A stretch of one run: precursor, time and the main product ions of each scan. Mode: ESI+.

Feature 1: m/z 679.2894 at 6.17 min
strong (>30%): 337.107 365.135 366.141
medium (5-30%): 110.075 138.092 183.113 205.083 299.237 337.221 338.112 339.115 367.139 417.157 554.368

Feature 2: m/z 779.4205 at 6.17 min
strong (>30%): 365.134 366.138
medium (5-30%): 98.059 105.036 121.064 123.120 188.072 213.124 227.128 261.176 265.179 494.180 536.561 769.353

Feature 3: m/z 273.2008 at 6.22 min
strong (>30%): 197.133 198.135 225.126 255.175
medium (5-30%): 129.070 141.069 155.063 165.130 208.219 210.101 211.933 212.158 240.151 244.265

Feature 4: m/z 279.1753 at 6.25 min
strong (>30%): 149.023
medium (5-30%): 121.029 150.026 177.165 205.079 220.094 239.077 240.099
weak (<5%): 106.070 115.121 162.139 181.053 183.918 277.181

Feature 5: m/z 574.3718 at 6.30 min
strong (>30%): 149.023 205.084 279.158 301.138
medium (5-30%): 121.032 150.026 167.033 206.091 207.096 280.163 295.225 302.145
weak (<5%): 93.034 281.161

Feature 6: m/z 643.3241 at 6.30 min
strong (>30%): 365.136 366.135
medium (5-30%): 137.136 185.128 227.203 253.078 266.210 301.137 319.224 367.111 367.140 407.328 538.972 628.441

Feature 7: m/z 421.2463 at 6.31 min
strong (>30%): 341.265
medium (5-30%): 141.112 342.270
weak (<5%): 112.089 125.103 134.114 139.049 150.967 173.046 176.983 239.147 319.272 343.275 387.289

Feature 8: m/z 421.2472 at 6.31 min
strong (>30%): 341.266
medium (5-30%): 141.113 342.271 343.271 419.186
weak (<5%): 91.060 109.103 131.165 213.229 263.237 278.019 342.322 369.241 414.716

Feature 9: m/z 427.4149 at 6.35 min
strong (>30%): 324.326
medium (5-30%): 325.328

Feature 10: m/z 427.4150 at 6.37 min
strong (>30%): 324.326
medium (5-30%): 325.326
weak (<5%): 109.062 143.066 239.142 247.174 265.156 291.196 303.278 326.328

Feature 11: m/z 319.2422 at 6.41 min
strong (>30%): 111.083 127.152 247.237 265.251 283.263
medium (5-30%): 100.075 115.074 129.051 133.089 151.135 179.100 267.252 295.155 317.208

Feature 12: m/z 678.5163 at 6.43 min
strong (>30%): 337.104 365.136 366.137 661.452
medium (5-30%): 133.085 187.103 191.152 247.202 316.132 369.171 380.153 383.040 470.244 471.335

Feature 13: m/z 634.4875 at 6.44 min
strong (>30%): 133.082 247.219 291.239 339.157 617.426
medium (5-30%): 109.101 122.951 129.074 154.056 187.128 230.159 315.169 519.272 618.428

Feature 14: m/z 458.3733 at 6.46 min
strong (>30%): 315.180 441.322
medium (5-30%): 109.099 123.123 133.088 198.120 209.112 253.149 291.233 316.180 362.279 369.164 442.323 442.366

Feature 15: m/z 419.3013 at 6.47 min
strong (>30%): 163.075
medium (5-30%): 101.056 105.031 144.104 156.994 164.076 194.199 221.116 273.167 283.261 300.187 319.215 381.769 397.169

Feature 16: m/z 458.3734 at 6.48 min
strong (>30%): 315.180 441.322
medium (5-30%): 122.072 133.085 147.076 155.099 217.157 247.203 291.234 316.183 317.186 392.180 442.325 443.325

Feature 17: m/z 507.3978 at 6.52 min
strong (>30%): 424.369 429.318 430.320 498.857
medium (5-30%): 133.086 186.125 309.189 313.733 339.710 407.334 414.773 499.359 505.346 505.863

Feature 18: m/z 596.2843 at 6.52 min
strong (>30%): 105.031 149.060 163.076 193.087 341.103
medium (5-30%): 106.035 133.086 164.082 221.117 342.101 366.168 369.132 457.272 593.333

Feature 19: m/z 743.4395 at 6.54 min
strong (>30%): 483.368 484.372
medium (5-30%): 126.101 133.087 209.152 214.878 227.134 272.146 413.184 427.277 608.797 708.296 729.525 730.541

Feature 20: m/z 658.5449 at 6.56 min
strong (>30%): 133.088 241.154 365.138 397.395 455.166 459.292 482.378 514.567 574.256 615.363 639.411 641.485 642.491 643.496

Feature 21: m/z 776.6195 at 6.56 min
strong (>30%): 177.110 221.136 257.242 493.142 505.336 759.541 774.452 774.564
medium (5-30%): 134.089 185.096 438.782 448.341 539.698 740.367

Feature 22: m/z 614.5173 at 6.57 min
strong (>30%): 144.076 309.188 337.107 338.103 597.461 598.460 612.463
medium (5-30%): 135.095 177.110 265.167 271.272 415.260 416.281 439.673

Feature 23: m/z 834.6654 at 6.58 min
strong (>30%): 119.090 161.116 177.113 217.131 231.221 237.135 239.143 257.153 266.171 353.220 365.143 484.391 817.593 832.597

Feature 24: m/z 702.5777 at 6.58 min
strong (>30%): 133.087 177.113 233.102 283.256 315.293 319.190 337.101 365.140 685.508 686.512
medium (5-30%): 93.067 415.381 427.161 503.316

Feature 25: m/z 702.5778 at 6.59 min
strong (>30%): 133.086 353.221 365.134 685.513 686.512
medium (5-30%): 212.136 221.141 271.265 315.292 328.089 337.099 592.212 696.944 700.530

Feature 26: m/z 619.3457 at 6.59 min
strong (>30%): 142.939 287.141 499.364 500.367
medium (5-30%): 129.018 131.001 146.104 147.074 151.028 177.114 239.094 246.930 309.137 411.298

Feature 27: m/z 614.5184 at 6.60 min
strong (>30%): 133.088 173.155 221.133 233.070 315.298 421.220 597.458 598.458
medium (5-30%): 125.096 184.945 277.099 330.903 371.242 439.432

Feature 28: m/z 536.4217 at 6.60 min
strong (>30%): 133.083 144.080 221.225 289.164 527.875 528.380 528.879 530.352
medium (5-30%): 155.104 183.210 261.115 428.772 527.774 529.387

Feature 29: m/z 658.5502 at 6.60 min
strong (>30%): 221.141 363.237 397.240 641.482 642.494
medium (5-30%): 133.088 219.122 249.169 327.197 332.210 337.102 623.410 643.493 656.489

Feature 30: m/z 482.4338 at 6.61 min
strong (>30%): 133.085 177.113 283.179 465.376 466.380
medium (5-30%): 146.099 221.139 223.068 239.148 377.316 392.747 397.264 436.515 467.390

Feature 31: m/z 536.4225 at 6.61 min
strong (>30%): 133.088 177.109 371.229 437.783 527.874 528.376 530.357
medium (5-30%): 113.131 166.092 283.166 425.663 428.255 502.007 533.354

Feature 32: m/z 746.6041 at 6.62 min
strong (>30%): 119.084 121.097 221.137 271.259 285.266 335.119 337.112 381.987 547.329 573.684 693.233 729.539 730.536 743.464

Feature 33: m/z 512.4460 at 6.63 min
strong (>30%): 133.086 495.389 496.391
medium (5-30%): 134.091 177.112 221.139 239.151 257.246 301.274 302.272 327.202 406.245 415.264 505.865

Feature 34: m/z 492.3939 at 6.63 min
strong (>30%): 483.850 484.353
medium (5-30%): 133.085 177.115 257.247 283.177 327.200 392.747 393.249 395.226 484.854 486.325 486.824 490.314

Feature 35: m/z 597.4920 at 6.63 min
strong (>30%): 173.153 583.440 584.442
medium (5-30%): 115.112 133.087 135.099 177.114 227.239 257.247 265.167 301.271 309.188 415.262 495.406

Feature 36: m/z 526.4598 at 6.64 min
strong (>30%): 327.199 509.404 510.405
medium (5-30%): 127.148 133.084 177.112 221.136 271.265 315.282 328.210 329.206 337.276 494.312 523.326

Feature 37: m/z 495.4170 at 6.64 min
strong (>30%): 133.086 177.112 221.137 257.247 271.266 327.202
medium (5-30%): 144.080 166.091 188.104 210.115 283.173 309.193 384.231 486.331

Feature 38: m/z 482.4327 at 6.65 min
strong (>30%): 283.174 465.380 466.387
medium (5-30%): 111.074 117.094 133.086 177.109 199.124 221.141 243.146 266.164 284.183 421.347 431.312

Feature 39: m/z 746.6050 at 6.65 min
strong (>30%): 631.441 649.452 650.451 729.534 730.539
medium (5-30%): 177.114 254.137 302.220 379.396 395.269 425.192 449.795 673.423 744.234

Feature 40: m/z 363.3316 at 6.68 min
strong (>30%): 133.086 195.123
medium (5-30%): 105.034 113.135 127.148 134.090 135.095 151.096 164.084 169.194 177.111 196.124 257.248 281.244

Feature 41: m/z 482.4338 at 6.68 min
strong (>30%): 283.173 465.379
medium (5-30%): 124.080 128.062 133.087 177.107 265.160 271.260 284.175 377.315 378.210 384.708 466.382 467.390

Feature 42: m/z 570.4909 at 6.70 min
strong (>30%): 553.431 554.435
medium (5-30%): 133.085 141.158 177.111 189.110 221.137 271.271 297.236 298.242 315.292 353.211 371.230 555.441

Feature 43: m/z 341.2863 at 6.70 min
strong (>30%): 105.036 163.074
medium (5-30%): 123.938 142.940 163.138 164.078 233.069 245.785

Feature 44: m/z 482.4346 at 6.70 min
strong (>30%): 283.176 465.377
medium (5-30%): 112.120 133.084 149.097 177.109 221.138 265.168 284.178 285.177 315.286 466.385 467.392 467.806

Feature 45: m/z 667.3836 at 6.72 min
strong (>30%): 325.196 365.136 366.142 663.464 664.469
medium (5-30%): 316.914 326.202 367.150 405.188 472.217 512.265 630.387 663.315 665.474

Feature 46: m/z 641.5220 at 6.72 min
strong (>30%): 325.198 337.105
medium (5-30%): 133.086 175.092 177.113 283.173 283.267 316.295 326.200 327.204 338.107 341.169 371.230 459.287

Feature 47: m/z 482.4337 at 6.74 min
strong (>30%): 283.175 465.378 466.383
medium (5-30%): 133.086 155.097 177.111 183.208 195.126 199.124 221.139 230.155 271.260 284.178 421.353

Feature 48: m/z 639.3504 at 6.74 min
strong (>30%): 325.199 337.105 459.279
medium (5-30%): 133.087 177.112 221.138 225.160 227.239 326.201 338.112 623.421 624.468 636.418 637.407

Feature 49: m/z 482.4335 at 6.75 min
strong (>30%): 283.175 465.379
medium (5-30%): 133.086 177.112 183.208 271.263 284.179 315.288 466.382
weak (<5%): 127.148 141.114 239.149 285.183 450.284

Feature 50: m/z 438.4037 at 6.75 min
strong (>30%): 239.149 240.151 421.353 422.358
medium (5-30%): 117.092 133.085 133.108 177.111 184.215 195.129 199.130 221.139 243.146 373.190

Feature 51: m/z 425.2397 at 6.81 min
strong (>30%): 117.012 134.087 141.969 177.120 234.014 271.158 296.136 318.697 355.215 365.196 366.200 382.049 383.321 385.173

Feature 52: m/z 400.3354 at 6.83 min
strong (>30%): 129.016 129.054 130.075 143.106 157.015 213.912 273.095 398.287

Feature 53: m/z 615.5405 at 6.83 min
strong (>30%): 415.255 597.458 598.462
medium (5-30%): 133.086 177.114 221.139 227.234 265.165 315.289 337.106 365.130 416.259 417.268 599.464

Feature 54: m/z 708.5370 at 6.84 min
strong (>30%): 209.152 227.124 339.190 365.134 383.183 705.537 706.424 706.810
medium (5-30%): 142.944 212.095 246.156 339.164 407.248 649.473

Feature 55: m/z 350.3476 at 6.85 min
strong (>30%): 151.096
medium (5-30%): 133.086 152.102 183.212 212.069 333.301 334.304
weak (<5%): 95.086 113.134 127.147 131.088 134.091 184.220 331.262

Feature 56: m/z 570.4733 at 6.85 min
strong (>30%): 371.227 553.430 554.437
medium (5-30%): 133.085 177.113 183.209 221.137 238.012 265.162 271.259 315.285 327.206 372.231 555.432

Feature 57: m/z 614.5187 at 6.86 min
strong (>30%): 415.252 597.459 598.462
medium (5-30%): 133.086 161.117 177.114 183.209 221.141 265.164 271.266 315.288 327.198 416.258 599.460

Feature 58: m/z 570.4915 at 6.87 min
strong (>30%): 371.226 553.432 554.435
medium (5-30%): 133.085 177.112 221.139 271.267 283.169 315.291 316.294 372.238 509.398 555.441 557.439

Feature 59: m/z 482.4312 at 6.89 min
strong (>30%): 283.175 465.378
medium (5-30%): 133.085 177.112 178.114 183.212 221.136 265.161 284.179 315.290 377.323 399.310 466.383 467.383

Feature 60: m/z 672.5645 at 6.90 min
strong (>30%): 173.153 231.196 233.174 331.190
medium (5-30%): 115.111 117.092 174.155 175.134 289.239 337.107 349.258 401.211 451.330 655.498

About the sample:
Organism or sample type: Homo sapiens
Instrument: maXis
Sample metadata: material: skin swab
Dataset: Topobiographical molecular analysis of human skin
